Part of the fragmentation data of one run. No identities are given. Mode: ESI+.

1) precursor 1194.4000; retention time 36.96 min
{"Mz": [563.3440, 619.3347, 675.4814, 729.0134, 731.4385, 784.8623, 840.7966, 843.6399, 897.2140, 1099.5441, 1101.6270, 1116.4556, 1119.3610, 1125.7692, 1157.2605, 1158.5122, 1160.5319, 1165.9346, 1174.6438, 1175.4915, 1177.5411, 1180.2113], "y": [51, 23, 36, 100, 33, 65, 42, 7, 15, 9, 10, 6, 8, 11, 14, 6, 6, 7, 16, 12, 12, 9]}

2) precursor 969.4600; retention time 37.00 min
{"Mz": [291.1564, 299.2180, 319.3664, 335.2399, 353.0461, 361.1269, 395.1939, 397.1783, 485.0938, 573.6229, 643.5203, 705.2300, 749.7341, 785.5400, 793.4999, 825.3482, 843.3577, 863.3013, 881.2816, 920.7764, 925.4456, 951.0415], "y": [64, 21, 30, 21, 100, 22, 15, 47, 48, 15, 15, 15, 20, 13, 16, 17, 20, 14, 46, 14, 69, 56]}

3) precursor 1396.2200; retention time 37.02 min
{"Mz": [1223.5425, 1238.2462, 1256.3190, 1271.4841, 1288.7163, 1295.9830, 1308.0087, 1332.3008, 1333.9973, 1345.7020, 1348.6936, 1356.8459, 1359.5879, 1360.7770, 1361.8179, 1362.7002, 1364.6366, 1369.9579, 1370.8867, 1376.1633, 1376.9088, 1379.1078], "y": [45, 27, 34, 37, 38, 50, 46, 38, 33, 56, 35, 40, 38, 44, 29, 83, 90, 72, 33, 100, 99, 35]}

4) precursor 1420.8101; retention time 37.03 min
{"Mz": [978.0909, 1077.9387, 1079.0679, 1089.9504, 1090.9502, 1178.0005, 1179.1804, 1190.0575, 1191.1135, 1258.4700, 1289.9441, 1290.9893, 1340.8115, 1362.2450, 1371.4847, 1373.2577, 1386.1945, 1392.5160, 1393.1885, 1400.7581, 1401.9369, 1403.1548], "y": [26, 36, 18, 62, 9, 24, 11, 83, 10, 8, 100, 17, 56, 9, 21, 9, 8, 10, 16, 8, 16, 9]}

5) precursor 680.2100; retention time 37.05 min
{"Mz": [542.7753, 543.9670, 544.7759, 552.7357, 593.7863, 610.7208, 611.7717, 612.7457, 621.5059, 622.6371, 623.4764, 632.9980, 634.5223, 635.3329, 642.8855, 643.5476, 648.3855, 656.8867, 660.8009, 661.5034, 662.4869, 663.4312], "y": [92, 26, 36, 29, 33, 96, 34, 34, 25, 27, 25, 23, 24, 24, 25, 27, 27, 37, 49, 100, 37, 62]}

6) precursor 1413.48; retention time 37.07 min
{"Mz": [868.0909, 1276.3838, 1288.2705, 1327.5099, 1339.2708, 1343.4294, 1344.1554, 1346.4967, 1354.3535, 1358.4288, 1365.9847, 1367.1284, 1369.5016, 1372.3062, 1376.2217, 1378.0330, 1382.4851, 1387.0219, 1390.7032, 1393.4841, 1395.6735, 1396.6683], "y": [18, 17, 19, 21, 20, 54, 24, 21, 20, 76, 19, 35, 26, 58, 17, 47, 20, 100, 23, 44, 49, 21]}

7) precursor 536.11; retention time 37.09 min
{"Mz": [281.0596, 282.0956, 298.8584, 340.9285, 398.8917, 400.8983, 415.0878, 468.8983, 503.0199, 504.0076, 517.3840, 518.9128, 520.0213], "y": [72, 5, 8, 3, 3, 3, 3, 3, 51, 4, 2, 100, 7]}

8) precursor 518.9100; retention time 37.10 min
{"Mz": [221.1420, 281.1011, 298.7225, 341.0450, 415.1591, 503.0183], "y": [2, 100, 13, 2, 4, 49]}

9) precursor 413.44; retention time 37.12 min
{"Mz": [171.0300, 189.0767, 217.0144, 219.0237, 226.9724, 250.2068, 251.1663, 276.9081, 296.0040, 296.9453, 301.1349, 302.2186, 324.1724, 325.1407, 326.2331, 344.8302, 353.1095, 367.1833, 380.2426, 381.2227, 382.1742, 395.1977], "y": [10, 11, 10, 5, 6, 16, 4, 5, 6, 4, 100, 18, 50, 88, 9, 12, 4, 7, 33, 53, 14, 6]}

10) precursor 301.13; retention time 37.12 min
{"Mz": [171.0345, 171.9012, 189.0035, 189.9820, 270.9287], "y": [82, 2, 100, 10, 3]}

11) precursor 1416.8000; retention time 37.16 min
{"Mz": [778.7336, 1031.6907, 1133.2429, 1167.6187, 1301.5432, 1308.5063, 1325.7556, 1348.1980, 1349.2456, 1357.6366, 1373.4546, 1378.2467, 1380.9818, 1382.8828, 1383.7539, 1384.9017, 1385.6835, 1388.8051, 1389.8225, 1392.3813, 1396.3507, 1397.2290], "y": [22, 21, 35, 28, 24, 23, 29, 45, 22, 21, 30, 31, 81, 89, 29, 56, 24, 33, 46, 100, 29, 32]}

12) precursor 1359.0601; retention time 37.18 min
{"Mz": [740.9138, 1100.3618, 1177.4315, 1223.7526, 1227.0415, 1243.3295, 1263.2556, 1279.6326, 1291.0820, 1298.0529, 1310.9369, 1311.6809, 1313.7007, 1316.2986, 1320.3260, 1321.4739, 1322.1035, 1330.2805, 1332.0887, 1335.0352, 1337.0914, 1339.7350], "y": [33, 62, 43, 35, 32, 42, 34, 39, 51, 99, 37, 36, 40, 65, 69, 52, 53, 100, 38, 40, 35, 91]}

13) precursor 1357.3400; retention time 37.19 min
{"Mz": [1137.3840, 1174.4685, 1242.1924, 1300.8824, 1312.3904, 1314.0953, 1319.4054, 1320.2673, 1321.3828, 1322.2419, 1323.2959, 1325.6277, 1326.9026, 1330.3075, 1331.3958, 1332.8064, 1333.4772, 1334.3080, 1335.4246, 1337.6571, 1338.6696, 1339.8728], "y": [13, 20, 14, 18, 14, 23, 26, 14, 16, 23, 35, 30, 35, 100, 35, 15, 13, 65, 25, 20, 32, 25]}

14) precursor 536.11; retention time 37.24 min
{"Mz": [281.0524, 282.1306, 298.6834, 341.0113, 398.9018, 400.7981, 415.0920, 466.7432, 468.8257, 503.0093, 504.1171, 518.8843, 519.9414], "y": [80, 14, 9, 2, 3, 3, 2, 2, 3, 42, 15, 100, 20]}

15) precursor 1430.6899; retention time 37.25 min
{"Mz": [1248.4525, 1256.7173, 1281.0393, 1331.7714, 1333.0164, 1344.1771, 1366.3125, 1370.2859, 1375.1050, 1385.2717, 1386.5653, 1390.5424, 1393.5585, 1394.4301, 1397.0194, 1397.8990, 1398.8434, 1402.4240, 1405.5684, 1407.3771, 1408.3639, 1412.4366], "y": [15, 15, 15, 27, 20, 24, 21, 33, 29, 23, 65, 19, 18, 61, 22, 19, 100, 66, 14, 27, 46, 22]}

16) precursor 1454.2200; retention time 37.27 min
{"Mz": [938.3947, 1156.0000, 1219.5885, 1256.8229, 1291.8256, 1316.3767, 1337.9670, 1355.1641, 1368.3307, 1404.6407, 1405.4757, 1407.7048, 1410.0719, 1416.4637, 1417.7858, 1420.4386, 1421.8177, 1431.5994, 1432.4156, 1433.9781, 1435.0238, 1445.7949], "y": [20, 12, 18, 14, 13, 15, 25, 47, 42, 35, 64, 23, 17, 29, 18, 17, 100, 39, 26, 20, 19, 16]}

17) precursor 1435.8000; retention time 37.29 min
{"Mz": [1227.9050, 1297.9534, 1327.7899, 1346.5319, 1365.2694, 1367.8866, 1374.6917, 1376.4915, 1379.9585, 1387.7061, 1395.7728, 1398.5734, 1400.4554, 1401.6177, 1403.7013, 1406.9781, 1407.8988, 1409.1881, 1410.8866, 1415.3407, 1416.1183, 1417.2053], "y": [75, 32, 23, 24, 25, 22, 100, 21, 90, 20, 22, 42, 59, 41, 34, 58, 25, 64, 27, 50, 20, 31]}

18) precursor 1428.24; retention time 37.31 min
{"Mz": [1292.4817, 1331.6747, 1349.2512, 1357.6169, 1358.8607, 1360.8119, 1364.7405, 1367.8174, 1368.5900, 1369.3467, 1370.4089, 1373.4399, 1378.2170, 1391.5060, 1394.9962, 1396.4930, 1398.2213, 1400.8994, 1402.5353, 1408.8951, 1409.6899, 1410.5355], "y": [28, 50, 45, 100, 27, 30, 100, 24, 25, 62, 28, 89, 80, 30, 24, 42, 29, 39, 71, 51, 23, 45]}

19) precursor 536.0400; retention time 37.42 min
{"Mz": [281.0434, 298.9187, 340.9027, 398.8173, 400.8367, 415.0240, 466.8134, 468.8699, 503.0137, 517.1746, 518.8817, 519.8575], "y": [69, 7, 2, 3, 2, 2, 2, 3, 47, 5, 100, 2]}

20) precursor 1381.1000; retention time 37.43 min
{"Mz": [1226.8394, 1234.6213, 1236.4358, 1260.7338, 1263.2600, 1282.1882, 1319.8882, 1323.2789, 1325.1934, 1327.4407, 1333.1022, 1334.4163, 1335.5864, 1336.8514, 1345.7964, 1348.0524, 1356.2605, 1357.6141, 1359.7710, 1360.7942, 1361.9462, 1363.0637], "y": [34, 45, 30, 49, 36, 34, 76, 59, 49, 86, 71, 34, 32, 44, 42, 52, 44, 74, 79, 100, 36, 92]}

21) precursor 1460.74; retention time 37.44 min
{"Mz": [1203.0975, 1328.6843, 1336.0374, 1340.1589, 1370.0984, 1385.8838, 1389.7358, 1403.2332, 1406.9485, 1407.9413, 1410.7670, 1412.5104, 1415.1565, 1419.3055, 1421.5856, 1426.6376, 1430.2345, 1435.0417, 1437.4015, 1439.1604, 1441.1489, 1442.4646], "y": [33, 31, 43, 34, 61, 51, 41, 40, 41, 30, 43, 57, 42, 76, 63, 39, 100, 61, 70, 35, 41, 68]}

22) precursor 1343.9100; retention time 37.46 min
{"Mz": [663.6073, 943.7480, 1144.1023, 1146.7192, 1193.5408, 1206.3024, 1210.5862, 1250.9375, 1267.0488, 1267.8594, 1273.8735, 1278.7090, 1286.2599, 1294.0120, 1296.5820, 1308.7448, 1311.9001, 1312.7952, 1323.7480, 1324.7639, 1325.7396, 1332.0754], "y": [71, 28, 51, 36, 32, 57, 28, 44, 28, 30, 41, 29, 40, 40, 39, 33, 69, 33, 27, 40, 91, 100]}

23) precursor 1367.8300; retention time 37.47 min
{"Mz": [1164.2532, 1227.0374, 1242.9130, 1297.5432, 1298.3492, 1299.7262, 1302.0800, 1306.6416, 1308.0485, 1311.0410, 1312.9142, 1318.7474, 1320.3601, 1322.0117, 1329.9540, 1332.9596, 1335.6814, 1346.4370, 1347.4846, 1348.2723, 1349.0795, 1350.0415], "y": [21, 25, 18, 17, 17, 28, 18, 25, 30, 19, 38, 16, 31, 100, 22, 25, 21, 29, 50, 31, 19, 27]}

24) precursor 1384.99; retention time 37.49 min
{"Mz": [1106.7103, 1185.9796, 1208.3691, 1258.3213, 1262.2328, 1293.6932, 1308.2849, 1325.5264, 1338.7463, 1341.6213, 1344.3011, 1345.2715, 1347.4714, 1350.7150, 1352.5439, 1354.7925, 1355.5555, 1358.2366, 1361.2827, 1362.6799, 1365.0002, 1366.1436], "y": [22, 32, 24, 33, 29, 31, 26, 33, 53, 23, 52, 44, 33, 30, 22, 100, 26, 58, 22, 60, 48, 50]}

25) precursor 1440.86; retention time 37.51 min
{"Mz": [501.3142, 1140.9402, 1333.0922, 1340.9404, 1356.4543, 1358.7042, 1365.4847, 1377.2793, 1378.1726, 1379.3500, 1387.5498, 1393.3611, 1397.3080, 1398.4908, 1400.4093, 1402.8979, 1407.1783, 1408.4248, 1409.8856, 1417.9945, 1422.2524, 1425.8986], "y": [19, 28, 16, 20, 37, 21, 45, 100, 26, 17, 15, 24, 16, 15, 81, 22, 15, 18, 25, 35, 21, 21]}

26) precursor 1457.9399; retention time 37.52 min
{"Mz": [1089.0925, 1220.6519, 1309.3997, 1314.1665, 1341.7163, 1366.1514, 1387.8357, 1388.5760, 1394.6147, 1395.8431, 1403.3234, 1409.4276, 1410.4264, 1416.5565, 1419.1239, 1421.7690, 1423.7072, 1426.5414, 1429.7389, 1438.9349, 1439.7288, 1440.3409], "y": [21, 25, 26, 26, 27, 35, 23, 28, 100, 30, 39, 21, 27, 30, 27, 45, 23, 36, 55, 69, 31, 23]}

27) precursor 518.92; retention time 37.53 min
{"Mz": [221.0562, 281.0035, 298.8212, 340.9403, 414.9657, 503.0605], "y": [2, 100, 12, 2, 4, 58]}

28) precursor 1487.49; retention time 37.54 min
{"Mz": [1247.4246, 1274.2981, 1314.9319, 1369.8533, 1378.0232, 1385.1215, 1398.6460, 1401.3756, 1432.4056, 1433.2579, 1434.1486, 1436.8329, 1437.7936, 1442.3684, 1447.4854, 1449.9764, 1450.7991, 1453.5514, 1459.2877, 1465.8740, 1467.0250, 1468.2906], "y": [28, 24, 22, 21, 34, 30, 21, 84, 25, 33, 100, 68, 62, 76, 43, 43, 33, 23, 28, 28, 46, 36]}

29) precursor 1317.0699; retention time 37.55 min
{"Mz": [1005.5114, 1180.0886, 1196.7714, 1247.0790, 1250.0942, 1251.8983, 1256.4670, 1273.3605, 1276.7812, 1278.4160, 1279.9307, 1281.0740, 1281.9559, 1283.7061, 1284.4403, 1286.0941, 1292.3804, 1293.5403, 1296.4922, 1297.6895, 1298.6035, 1299.6992], "y": [38, 44, 41, 43, 56, 58, 82, 44, 44, 44, 37, 60, 65, 45, 38, 38, 49, 76, 75, 100, 48, 100]}

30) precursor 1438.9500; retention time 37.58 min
{"Mz": [1046.4301, 1139.7704, 1205.0596, 1288.2638, 1292.2552, 1325.4786, 1360.9703, 1369.7808, 1378.3832, 1386.8486, 1391.9590, 1392.8440, 1393.8521, 1394.5426, 1404.9240, 1406.0275, 1409.2125, 1410.3760, 1411.0748, 1413.1298, 1414.3628, 1421.2384], "y": [21, 24, 13, 12, 19, 19, 13, 62, 39, 9, 18, 10, 19, 32, 46, 36, 14, 10, 11, 33, 100, 21]}

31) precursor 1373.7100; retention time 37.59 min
{"Mz": [573.2380, 663.1238, 1087.1862, 1252.4236, 1288.1625, 1291.9983, 1297.9304, 1300.5000, 1325.4984, 1331.0837, 1332.3989, 1334.4969, 1336.3503, 1338.0178, 1339.3816, 1341.4441, 1346.0337, 1351.2107, 1352.0923, 1354.7100, 1355.8501, 1363.3508], "y": [17, 18, 27, 32, 18, 20, 21, 21, 18, 34, 52, 25, 88, 37, 34, 18, 100, 21, 31, 26, 17, 39]}

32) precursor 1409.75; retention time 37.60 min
{"Mz": [857.0768, 1136.3044, 1233.8217, 1256.3293, 1290.6038, 1300.2084, 1309.3210, 1318.0234, 1325.3696, 1331.7672, 1348.1045, 1350.6045, 1355.5386, 1360.1544, 1367.1515, 1374.1204, 1377.9562, 1381.5474, 1384.3586, 1388.8763, 1390.6476, 1391.4462], "y": [15, 21, 15, 12, 16, 12, 15, 13, 54, 12, 13, 19, 22, 18, 100, 40, 77, 13, 65, 14, 12, 16]}

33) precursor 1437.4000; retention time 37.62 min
{"Mz": [1139.9724, 1216.9152, 1272.1196, 1330.7375, 1356.7092, 1375.7751, 1378.8818, 1383.4681, 1387.0854, 1388.9764, 1398.2618, 1399.3903, 1403.0883, 1404.2435, 1406.6425, 1407.3030, 1409.3773, 1414.6840, 1416.4648, 1417.7689, 1419.3458, 1421.2249], "y": [38, 23, 26, 31, 23, 24, 29, 40, 49, 27, 23, 25, 48, 75, 56, 100, 21, 47, 25, 51, 42, 36]}

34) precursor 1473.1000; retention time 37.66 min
{"Mz": [770.0778, 1325.0836, 1365.6594, 1394.7786, 1412.2220, 1416.9530, 1426.2404, 1429.4211, 1432.7621, 1434.1354, 1436.2284, 1437.1642, 1438.1743, 1439.1796, 1440.6967, 1441.9520, 1448.0016, 1450.7095, 1451.6656, 1452.8966, 1454.2229, 1459.1901], "y": [35, 51, 34, 38, 37, 40, 70, 100, 33, 40, 52, 75, 30, 30, 54, 77, 91, 60, 37, 42, 36, 45]}

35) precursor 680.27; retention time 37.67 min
{"Mz": [476.6886, 542.7073, 543.9413, 544.7756, 552.8712, 562.5724, 564.6435, 610.6871, 611.7698, 612.7865, 619.5583, 620.6088, 621.5109, 622.7704, 623.5822, 634.8353, 642.6381, 644.3459, 660.6778, 661.5010, 662.4545, 663.4529], "y": [19, 100, 23, 48, 21, 23, 31, 89, 38, 40, 33, 18, 19, 34, 19, 20, 17, 18, 34, 67, 43, 67]}

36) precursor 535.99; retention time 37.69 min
{"Mz": [281.0361, 282.0980, 298.7444, 341.0253, 398.7441, 400.8909, 415.0754, 466.7457, 468.8281, 503.0120, 503.9986, 517.5316, 518.8942, 519.9642], "y": [76, 2, 10, 3, 3, 3, 3, 3, 3, 45, 3, 3, 100, 4]}

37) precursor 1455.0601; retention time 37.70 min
{"Mz": [1204.2882, 1280.4641, 1302.8408, 1338.8049, 1358.7255, 1359.7039, 1360.4932, 1381.5411, 1385.8567, 1390.4341, 1396.2458, 1408.0007, 1411.4569, 1413.7181, 1416.0624, 1416.7351, 1420.7557, 1421.7319, 1422.9126, 1426.4868, 1436.3416, 1438.0824], "y": [23, 21, 18, 44, 18, 34, 20, 36, 58, 39, 29, 57, 18, 89, 34, 20, 73, 31, 18, 100, 36, 26]}

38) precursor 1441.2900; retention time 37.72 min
{"Mz": [992.7494, 1045.4845, 1185.5573, 1286.9619, 1303.4033, 1348.6294, 1365.0828, 1377.4050, 1385.4259, 1387.0784, 1388.9938, 1393.8127, 1396.8090, 1403.1127, 1409.8303, 1416.8369, 1419.2529, 1420.3585, 1421.2954, 1422.0352, 1424.1212, 1426.2159], "y": [29, 60, 86, 40, 25, 100, 25, 23, 24, 22, 53, 28, 33, 48, 27, 48, 22, 27, 49, 30, 32, 29]}

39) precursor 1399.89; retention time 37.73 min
{"Mz": [1205.6750, 1219.2070, 1283.2578, 1284.2104, 1285.6125, 1288.4553, 1293.7964, 1324.8057, 1337.4706, 1350.3761, 1354.2273, 1355.6125, 1361.3799, 1365.0664, 1369.9270, 1371.0063, 1374.1438, 1375.5085, 1376.3696, 1379.2793, 1380.0374, 1382.0616], "y": [41, 39, 36, 41, 34, 43, 35, 36, 67, 94, 100, 39, 81, 51, 96, 36, 93, 71, 44, 36, 64, 74]}

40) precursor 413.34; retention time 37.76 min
{"Mz": [170.9990, 188.9482, 216.9588, 218.1426, 218.9904, 226.9809, 276.9429, 301.1480, 302.2378, 324.2061, 325.2106, 344.9506, 353.0185, 353.9895, 355.0226, 367.0459, 368.0954, 380.2391, 381.2132, 394.0167, 395.1788, 396.3904], "y": [9, 10, 8, 2, 3, 2, 3, 100, 16, 6, 10, 9, 5, 3, 2, 4, 2, 5, 5, 4, 7, 2]}

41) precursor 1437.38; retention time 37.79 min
{"Mz": [990.6108, 1139.7498, 1140.6609, 1158.1320, 1270.7839, 1282.0562, 1296.0482, 1328.6160, 1329.6523, 1371.2374, 1387.7823, 1390.3860, 1399.8391, 1403.6897, 1404.4637, 1405.9617, 1407.3414, 1408.1013, 1409.1257, 1413.0099, 1418.1527, 1419.1499], "y": [18, 39, 19, 18, 38, 42, 19, 44, 17, 49, 24, 100, 24, 22, 18, 29, 27, 33, 59, 26, 81, 41]}

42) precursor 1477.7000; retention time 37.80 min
{"Mz": [1314.3770, 1320.7881, 1345.5508, 1364.6887, 1369.8430, 1382.4526, 1410.4659, 1417.8871, 1427.7560, 1430.0614, 1432.2603, 1433.4822, 1434.4540, 1441.3195, 1443.6136, 1444.7368, 1448.6002, 1451.7843, 1452.6973, 1453.5824, 1457.7957, 1458.5826], "y": [27, 24, 19, 20, 27, 29, 31, 66, 85, 31, 49, 41, 48, 29, 69, 22, 63, 18, 100, 34, 69, 33]}

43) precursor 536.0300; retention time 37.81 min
{"Mz": [281.0910, 298.7886, 340.9752, 398.7744, 415.0620, 466.8586, 468.7989, 502.9862, 517.1930, 518.9735, 520.0438], "y": [70, 8, 3, 3, 2, 2, 3, 45, 3, 100, 2]}

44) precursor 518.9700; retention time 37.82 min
{"Mz": [221.0755, 281.0617, 298.7682, 415.1099, 502.9499], "y": [3, 100, 11, 4, 57]}

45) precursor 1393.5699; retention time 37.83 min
{"Mz": [912.6399, 1204.5227, 1220.3669, 1256.3673, 1283.1068, 1284.8760, 1300.4825, 1309.0945, 1321.9872, 1322.6711, 1334.4535, 1336.4120, 1346.5115, 1356.3364, 1357.3342, 1357.9662, 1359.2112, 1361.4119, 1362.9458, 1369.7603, 1373.2537, 1374.2229], "y": [25, 20, 20, 20, 21, 23, 21, 34, 27, 32, 20, 34, 39, 32, 41, 56, 100, 65, 40, 44, 57, 23]}

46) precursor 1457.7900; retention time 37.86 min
{"Mz": [554.7143, 798.3629, 1175.3385, 1221.7258, 1226.7184, 1240.7261, 1280.1759, 1318.9917, 1330.1885, 1347.6392, 1361.4186, 1368.6885, 1391.0085, 1401.5043, 1411.4365, 1421.1249, 1434.9625, 1437.7058, 1438.3730, 1439.3329, 1440.5245, 1446.8009], "y": [47, 54, 54, 73, 68, 50, 58, 69, 77, 90, 48, 53, 44, 62, 43, 68, 47, 52, 87, 100, 65, 47]}

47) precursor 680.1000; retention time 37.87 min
{"Mz": [542.7718, 543.8011, 544.7165, 552.7138, 562.8958, 564.9197, 610.7850, 611.8072, 612.8218, 619.4148, 620.5009, 622.5207, 623.3984, 632.0611, 633.2221, 642.8964, 643.6107, 656.4311, 660.4105, 661.3386, 662.4317, 663.4747], "y": [100, 24, 33, 37, 15, 16, 37, 22, 38, 19, 33, 26, 19, 17, 31, 20, 30, 21, 20, 62, 69, 37]}

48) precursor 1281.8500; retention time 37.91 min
{"Mz": [617.5170, 802.4061, 1048.1694, 1173.3706, 1183.2896, 1190.6497, 1204.1143, 1215.9850, 1221.1978, 1233.0891, 1236.6875, 1245.8933, 1247.7108, 1249.7587, 1250.4330, 1251.3528, 1252.4102, 1255.4753, 1257.3810, 1262.0945, 1263.4149, 1265.4478], "y": [17, 23, 19, 19, 20, 33, 30, 25, 37, 35, 19, 38, 18, 37, 100, 27, 48, 37, 27, 37, 36, 20]}

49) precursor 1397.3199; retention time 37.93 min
{"Mz": [1133.1238, 1190.7162, 1282.1212, 1289.7045, 1291.8999, 1310.1014, 1320.3972, 1328.5312, 1337.2654, 1345.4484, 1348.6359, 1350.9170, 1355.6069, 1359.1570, 1363.7988, 1364.6506, 1366.4347, 1368.4475, 1370.4949, 1376.5374, 1377.5555, 1379.5817], "y": [38, 30, 84, 28, 47, 41, 29, 29, 37, 29, 42, 88, 100, 68, 53, 34, 52, 31, 72, 62, 47, 56]}

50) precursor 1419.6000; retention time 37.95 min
{"Mz": [978.0194, 1012.2168, 1090.0444, 1177.9316, 1189.9961, 1264.3413, 1289.9783, 1312.5419, 1341.9541, 1355.5260, 1357.1355, 1372.7911, 1382.9655, 1386.6064, 1387.5679, 1390.4315, 1391.8114, 1397.4194, 1399.4170, 1400.1909, 1401.1766, 1402.1385], "y": [26, 32, 47, 20, 52, 8, 100, 8, 18, 19, 9, 8, 13, 49, 10, 10, 18, 15, 10, 9, 10, 9]}

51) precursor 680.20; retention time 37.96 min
{"Mz": [449.2243, 474.7158, 542.7598, 544.7966, 552.8585, 562.7766, 610.6780, 611.6717, 612.8013, 619.4056, 620.3620, 622.6116, 623.4277, 633.5848, 635.6376, 637.4688, 643.5268, 644.3129, 660.8512, 661.5586, 662.5646, 663.5019], "y": [13, 16, 54, 29, 16, 18, 72, 42, 40, 15, 27, 20, 28, 30, 14, 13, 23, 16, 36, 100, 74, 64]}

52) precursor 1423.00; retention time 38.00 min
{"Mz": [747.2662, 754.0933, 755.0205, 866.7787, 879.1321, 967.0205, 967.9214, 978.1537, 979.2195, 1059.3391, 1067.4185, 1077.9294, 1078.9724, 1080.2180, 1090.1992, 1090.8680, 1167.0388, 1179.8884, 1189.9325, 1190.9980, 1290.7426, 1291.8289], "y": [7, 6, 5, 5, 16, 6, 10, 5, 24, 6, 4, 6, 15, 9, 22, 29, 8, 8, 4, 30, 100, 29]}

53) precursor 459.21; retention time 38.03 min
{"Mz": [130.9408, 133.0742, 160.8937, 175.0792, 177.0124, 219.0186, 221.0879, 223.2043, 239.0710, 265.1370, 267.2444, 283.0995, 309.1093, 327.3164, 353.1988, 371.2788, 397.2481, 415.2767, 431.2326, 440.3247, 441.1871], "y": [4, 89, 3, 10, 100, 4, 57, 7, 7, 44, 4, 11, 31, 19, 26, 77, 9, 73, 2, 9, 23]}

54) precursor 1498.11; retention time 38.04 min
{"Mz": [1010.1824, 1113.0031, 1221.8079, 1236.5095, 1282.4425, 1332.4385, 1377.9218, 1380.1984, 1408.5153, 1427.2343, 1429.7692, 1439.2606, 1442.3883, 1444.1854, 1462.1375, 1467.5470, 1469.7802, 1472.5723, 1475.6776, 1478.2607, 1479.8503, 1496.5056], "y": [14, 17, 15, 15, 100, 19, 16, 20, 22, 29, 20, 28, 16, 18, 91, 21, 27, 42, 26, 21, 26, 21]}

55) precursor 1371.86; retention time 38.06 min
{"Mz": [1004.2484, 1088.9908, 1179.6318, 1228.8206, 1255.6689, 1267.5985, 1273.1754, 1286.5376, 1290.7957, 1300.9016, 1311.9130, 1322.1547, 1325.4537, 1328.9340, 1338.0195, 1338.9478, 1345.3032, 1347.0972, 1349.8030, 1352.9888, 1354.3661, 1355.2477], "y": [9, 8, 9, 13, 9, 14, 21, 13, 11, 25, 9, 9, 10, 11, 15, 20, 28, 100, 11, 17, 16, 12]}

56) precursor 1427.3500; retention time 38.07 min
{"Mz": [1288.4733, 1292.6990, 1308.7227, 1310.1813, 1319.5266, 1346.6774, 1359.4283, 1364.1011, 1376.4375, 1379.5229, 1381.1736, 1385.2498, 1390.1744, 1393.7109, 1395.6195, 1403.7074, 1406.0096, 1407.4318, 1408.3480, 1409.2531, 1411.3889, 1425.1014], "y": [21, 28, 21, 47, 31, 27, 17, 100, 36, 31, 34, 28, 29, 19, 72, 27, 31, 22, 18, 19, 23, 40]}

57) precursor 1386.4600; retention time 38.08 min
{"Mz": [1210.7686, 1234.2860, 1272.9895, 1279.3885, 1281.0636, 1282.2228, 1324.4313, 1326.5952, 1327.5804, 1328.6183, 1338.5442, 1340.3101, 1344.4629, 1351.3978, 1352.3594, 1353.6887, 1357.5304, 1358.4753, 1366.2297, 1367.0531, 1368.0392, 1368.8938], "y": [32, 37, 31, 39, 42, 34, 38, 44, 62, 28, 41, 26, 100, 67, 64, 26, 26, 45, 62, 47, 41, 30]}

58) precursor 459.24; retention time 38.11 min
{"Mz": [130.9151, 132.9882, 175.0683, 177.0848, 179.0656, 219.0744, 221.0870, 223.0543, 236.1941, 239.1388, 265.0767, 267.2588, 283.1344, 309.1621, 327.2471, 353.1372, 371.1888, 397.1176, 415.2822, 441.3246], "y": [4, 83, 10, 100, 2, 5, 54, 7, 2, 9, 40, 9, 11, 32, 21, 32, 77, 13, 68, 20]}

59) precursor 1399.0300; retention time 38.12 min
{"Mz": [773.2188, 1101.5590, 1166.8018, 1250.5314, 1283.2502, 1299.1364, 1308.9268, 1310.9473, 1318.0353, 1343.3220, 1354.0500, 1358.0381, 1363.8792, 1365.3339, 1366.3494, 1372.2769, 1375.9448, 1377.1218, 1378.8046, 1379.8131, 1380.5966, 1381.5165], "y": [30, 28, 36, 41, 30, 34, 33, 35, 38, 56, 32, 38, 38, 58, 39, 78, 35, 55, 43, 71, 100, 79]}

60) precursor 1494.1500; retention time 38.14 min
{"Mz": [1067.4620, 1216.2400, 1299.6689, 1344.7584, 1345.8640, 1378.5967, 1383.2061, 1389.1672, 1420.6377, 1436.3408, 1439.7545, 1446.1693, 1450.5668, 1451.6464, 1454.7554, 1461.7482, 1465.1810, 1469.7471, 1471.3606, 1473.6573, 1475.2057, 1478.8602], "y": [35, 14, 23, 15, 15, 17, 14, 72, 14, 32, 16, 21, 76, 30, 29, 25, 100, 23, 50, 16, 35, 17]}

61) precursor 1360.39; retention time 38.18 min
{"Mz": [899.2888, 1261.4290, 1290.2504, 1291.3627, 1296.4075, 1307.6678, 1309.8494, 1311.1035, 1315.0619, 1320.3656, 1322.9805, 1324.1458, 1325.9926, 1327.2319, 1328.6279, 1332.7424, 1335.0110, 1336.2173, 1340.4648, 1341.4971, 1342.3354, 1343.4893], "y": [41, 38, 25, 28, 32, 53, 27, 67, 36, 32, 36, 45, 25, 70, 70, 28, 70, 56, 28, 100, 51, 24]}

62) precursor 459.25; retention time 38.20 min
{"Mz": [130.9582, 133.0758, 175.0144, 177.0437, 179.0665, 219.0907, 221.0709, 223.1786, 239.1353, 265.1313, 267.0206, 283.1604, 309.1545, 327.2663, 353.2711, 355.3039, 371.3029, 397.1878, 415.2477, 416.3539, 441.1865, 441.9604], "y": [2, 88, 11, 100, 4, 7, 56, 6, 7, 42, 4, 16, 26, 16, 31, 2, 63, 9, 63, 5, 21, 3]}

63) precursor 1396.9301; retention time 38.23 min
{"Mz": [1192.2618, 1205.5364, 1242.2461, 1261.7710, 1289.4814, 1303.6283, 1334.2407, 1335.9742, 1342.7891, 1348.7550, 1350.9312, 1353.3142, 1356.9292, 1360.8649, 1362.6222, 1365.3235, 1366.4392, 1368.1560, 1374.3260, 1377.4076, 1378.4080, 1379.3195], "y": [21, 20, 26, 71, 24, 29, 25, 22, 24, 90, 64, 20, 59, 35, 52, 22, 67, 29, 100, 35, 53, 43]}

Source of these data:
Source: Prochlorococcus marinus
MS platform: LTQ XL
Preparation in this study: Total lipid extract of culture; LTQ XL mass spectrometry, positive ion mode.
Study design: Total lipid extract of a Prochlorococcus marinus MIT 9215 culture profiled for intact polar lipids in positive ion mode. Single run, no comparison groups.
Sample: material: culture cells; extract: total lipid extract; method: LTQ XL, positive mode; strain: MIT 9215
Data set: Prochlorococcus marinus str. MIT 9215 TLE positive mode
